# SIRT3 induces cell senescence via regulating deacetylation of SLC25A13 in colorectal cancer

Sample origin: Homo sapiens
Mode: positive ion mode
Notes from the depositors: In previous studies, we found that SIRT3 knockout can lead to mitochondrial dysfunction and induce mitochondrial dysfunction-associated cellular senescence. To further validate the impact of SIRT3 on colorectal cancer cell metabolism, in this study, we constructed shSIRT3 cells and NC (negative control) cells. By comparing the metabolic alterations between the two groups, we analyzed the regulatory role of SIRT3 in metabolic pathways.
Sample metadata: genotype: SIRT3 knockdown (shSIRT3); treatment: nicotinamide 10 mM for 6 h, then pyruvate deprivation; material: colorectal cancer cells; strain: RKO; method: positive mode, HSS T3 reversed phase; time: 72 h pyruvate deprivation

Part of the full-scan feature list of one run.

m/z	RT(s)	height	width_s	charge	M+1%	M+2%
201.007	176	6.7e5	30	-	-	-
162.058	176	6.0e5	15	-	-	-
97.040	176	4.8e5	8	-	-	-
159.064	176	3.4e5	10	-	-	-
103.039	176	3.2e6	46	-	-	-
124.039	176	2.0e6	24	-	-	-
129.054	176	1.2e6	308	-	-	-
127.111	176	8.7e5	28	-	-	-
420.116	176	4.4e5	8	-	-	-
151.075	176	3.5e5	12	-	-	-
320.089	177	1.3e6	27	1	10	-
224.077	177	1.1e6	28	-	-	-
119.035	178	3.3e6	5	-	-	-
233.112	178	2.1e6	16	1	16	-
328.104	178	4.1e5	12	-	-	-
269.160	178	2.9e5	7	-	-	-
87.081	179	2.6e6	94	-	-	-
137.096	179	1.8e6	11	-	-	-
108.044	179	1.3e6	8	-	-	-
169.085	179	3.8e5	10	-	-	-
109.076	179	3.2e5	7	-	-	-
140.033	179	3.0e5	7	-	-	-
137.054	180	1.6e6	13	-	-	-
253.972	180	1.3e6	17	-	-	-
136.838	180	4.6e5	13	-	-	-
145.122	180	4.4e5	60	-	-	-
287.220	180	4.1e5	6	-	-	-
253.215	180	3.4e5	4	-	-	-
362.978	180	3.0e5	13	-	-	-
94.040	181	9.9e5	12	-	-	-
136.038	181	5.0e5	8	-	-	-
155.056	181	4.7e5	14	-	-	-
138.040	181	3.7e5	13	-	-	-
296.019	181	3.7e5	10	-	-	-
102.970	182	1.0e6	62	-	-	-
615.153	182	4.2e5	7	-	-	-
141.065	182	3.8e5	9	-	-	-
266.087	183	5.2e6	8	1	10	-
110.035	183	3.8e6	5	1	5	-
219.096	183	4.7e5	6	-	-	-
